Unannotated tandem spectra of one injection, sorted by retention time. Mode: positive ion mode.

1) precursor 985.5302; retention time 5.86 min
MZ | Int.
:--- | :---
455.115 | 40
540.279 | 20
639.366 | 20
710.388 | 20
791.459 | 20
799.413 | 40
799.484 | 20
809.436 | 79
809.516 | 40
878.491 | 20
896.475 | 20
954.582 | 20
955.655 | 40
982.456 | 20
985.538 | 1000

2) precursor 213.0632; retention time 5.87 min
MZ | Int.
:--- | :---
70.062 | 1000

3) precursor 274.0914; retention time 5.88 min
MZ | Int.
:--- | :---
55.017 | 250
67.057 | 250
70.001 | 500
70.059 | 250
73.026 | 250
96.043 | 250
109.026 | 250
110.057 | 250
113.991 | 500
120.043 | 500
121.032 | 1000
122.062 | 500
136.035 | 250
151.040 | 500
154.049 | 250
167.025 | 250
167.041 | 250
168.067 | 500
173.088 | 250
189.016 | 250
189.036 | 250

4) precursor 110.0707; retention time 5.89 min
MZ | Int.
:--- | :---
56.047 | 667
66.037 | 333
81.046 | 333
83.062 | 1000
93.048 | 667
110.073 | 667

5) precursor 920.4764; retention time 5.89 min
MZ | Int.
:--- | :---
164.036 | 35
180.006 | 69
195.980 | 35
446.125 | 69
471.207 | 35
889.111 | 35
917.560 | 35
920.469 | 1000

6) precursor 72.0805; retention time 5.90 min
MZ | Int.
:--- | :---
42.037 | 500
56.050 | 500
72.082 | 1000

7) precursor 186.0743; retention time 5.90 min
MZ | Int.
:--- | :---
85.044 | 1000
112.075 | 1000
113.074 | 1000
118.991 | 1000

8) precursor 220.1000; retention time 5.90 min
MZ | Int.
:--- | :---
58.064 | 667
72.043 | 333
84.084 | 1000
85.090 | 1000
86.062 | 1000
89.043 | 667
100.074 | 333
128.059 | 667
130.064 | 667
131.095 | 333
132.078 | 333
132.094 | 333
145.107 | 333
160.070 | 333
189.123 | 333
205.156 | 333

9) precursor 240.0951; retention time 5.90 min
MZ | Int.
:--- | :---
74.062 | 1000
151.051 | 500

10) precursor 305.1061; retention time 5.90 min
MZ | Int.
:--- | :---
62.982 | 110
120.005 | 538
164.024 | 1000
174.016 | 28
176.061 | 56

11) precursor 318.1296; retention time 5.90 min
MZ | Int.
:--- | :---
108.057 | 343
109.023 | 171
136.058 | 343
150.064 | 171
154.064 | 1000
189.024 | 343

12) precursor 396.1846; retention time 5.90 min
MZ | Int.
:--- | :---
164.031 | 215
173.027 | 107
189.014 | 430
200.036 | 107
232.977 | 107
268.130 | 107
277.002 | 107
279.139 | 107
283.085 | 107
293.155 | 215
321.137 | 107
322.130 | 107
322.140 | 107
325.123 | 215
325.138 | 430
325.166 | 215
339.177 | 537
339.190 | 107
379.129 | 107
379.176 | 107
396.185 | 1000

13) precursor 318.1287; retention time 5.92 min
MZ | Int.
:--- | :---
108.051 | 163
136.046 | 163
154.058 | 1000
154.069 | 654
189.012 | 163
242.105 | 163

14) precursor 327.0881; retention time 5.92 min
MZ | Int.
:--- | :---
98.983 | 603
118.997 | 201
141.987 | 1000
146.026 | 201
176.061 | 201
186.009 | 402
195.080 | 201
209.974 | 402
233.028 | 201
239.003 | 402
309.076 | 201
327.092 | 603

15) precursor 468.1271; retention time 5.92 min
MZ | Int.
:--- | :---
120.002 | 98
141.984 | 197
164.027 | 759
239.001 | 295
257.012 | 98
283.014 | 295
283.033 | 197
287.988 | 98
289.985 | 98
312.001 | 98
327.033 | 98
327.048 | 98
327.089 | 1000
336.011 | 564
337.143 | 98
369.137 | 98
380.040 | 197
451.149 | 98
468.121 | 394

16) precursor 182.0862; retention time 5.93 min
MZ | Int.
:--- | :---
40.962 | 148
67.040 | 74
68.046 | 74
77.035 | 148
82.064 | 148
91.054 | 1000
95.048 | 420
95.056 | 371
107.050 | 74
107.058 | 74
109.082 | 371
118.061 | 74
119.049 | 475
123.038 | 148
136.072 | 297

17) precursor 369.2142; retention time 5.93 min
MZ | Int.
:--- | :---
70.065 | 310
72.076 | 103
116.067 | 207
120.005 | 103
127.081 | 103
155.078 | 1000
164.031 | 207
168.962 | 207
168.973 | 103
194.125 | 103
208.947 | 207
213.117 | 103
213.134 | 103
226.146 | 103
228.035 | 103
237.052 | 103
237.130 | 103
254.148 | 207
254.161 | 103
272.160 | 103
369.218 | 103

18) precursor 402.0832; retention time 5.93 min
MZ | Int.
:--- | :---
62.985 | 51
120.009 | 256
164.032 | 1000
175.116 | 51
228.129 | 51
251.086 | 51
261.081 | 51
261.101 | 51
305.058 | 51
385.211 | 102

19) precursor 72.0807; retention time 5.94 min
MZ | Int.
:--- | :---
42.034 | 500
72.077 | 1000

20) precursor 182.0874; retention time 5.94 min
MZ | Int.
:--- | :---
40.958 | 68
40.962 | 135
65.033 | 68
67.041 | 68
68.049 | 203
68.055 | 68
77.042 | 135
82.064 | 68
91.056 | 1000
95.047 | 461
95.064 | 271
96.069 | 68
103.056 | 68
107.047 | 135
109.062 | 68
109.077 | 271
119.050 | 339
123.044 | 339
136.071 | 203
147.043 | 68

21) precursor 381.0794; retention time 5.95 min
MZ | Int.
:--- | :---
120.008 | 500
141.987 | 500
201.024 | 500
263.069 | 500
267.056 | 500
284.104 | 500
308.072 | 500
308.104 | 1000

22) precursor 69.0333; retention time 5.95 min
MZ | Int.
:--- | :---
69.043 | 1000

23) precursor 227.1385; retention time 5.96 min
MZ | Int.
:--- | :---
82.063 | 48
84.079 | 1000

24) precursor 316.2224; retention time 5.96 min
MZ | Int.
:--- | :---
100.076 | 1000
102.053 | 250
140.096 | 250
144.100 | 500
166.056 | 500
200.119 | 250
299.200 | 250

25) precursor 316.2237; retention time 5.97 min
MZ | Int.
:--- | :---
100.075 | 1000
102.051 | 250
144.106 | 250
166.051 | 250
171.154 | 250
196.088 | 250
200.125 | 250
316.220 | 500

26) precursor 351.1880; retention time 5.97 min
MZ | Int.
:--- | :---
60.056 | 140
68.044 | 23
70.063 | 93
84.078 | 23
87.085 | 47
96.043 | 47
112.075 | 271
128.070 | 1000
130.086 | 93
140.076 | 47
142.076 | 47
142.086 | 47
170.093 | 70
172.097 | 317
189.148 | 93
196.122 | 70
199.112 | 47
214.105 | 70
214.122 | 70
214.134 | 70
231.142 | 661
238.122 | 47
256.125 | 186
274.130 | 70
280.128 | 47
315.154 | 47
315.169 | 47
351.188 | 70

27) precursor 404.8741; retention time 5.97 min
MZ | Int.
:--- | :---
128.065 | 1000
181.996 | 1000
254.968 | 1000
254.988 | 1000
263.099 | 1000
298.996 | 1000
305.163 | 1000

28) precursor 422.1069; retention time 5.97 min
MZ | Int.
:--- | :---
70.068 | 12
260.067 | 6
321.053 | 6
404.080 | 12
404.100 | 6
405.188 | 6
422.107 | 1000

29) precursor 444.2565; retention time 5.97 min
MZ | Int.
:--- | :---
70.062 | 250
158.094 | 1000
171.081 | 500
173.083 | 250
175.113 | 500
216.100 | 250
225.119 | 250
257.149 | 500
324.900 | 250
422.095 | 250
422.127 | 500

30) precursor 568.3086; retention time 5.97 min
MZ | Int.
:--- | :---
275.136 | 250
283.127 | 250
283.144 | 250
320.978 | 250
349.045 | 250
364.991 | 250
372.186 | 1000
461.994 | 250
462.021 | 250
568.312 | 750

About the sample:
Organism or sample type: Homo sapiens
Instrument: ABI Sciex 6600 TripleTOF
Genotype: circLARP2 knockout
Material: Cultured cells
Strain: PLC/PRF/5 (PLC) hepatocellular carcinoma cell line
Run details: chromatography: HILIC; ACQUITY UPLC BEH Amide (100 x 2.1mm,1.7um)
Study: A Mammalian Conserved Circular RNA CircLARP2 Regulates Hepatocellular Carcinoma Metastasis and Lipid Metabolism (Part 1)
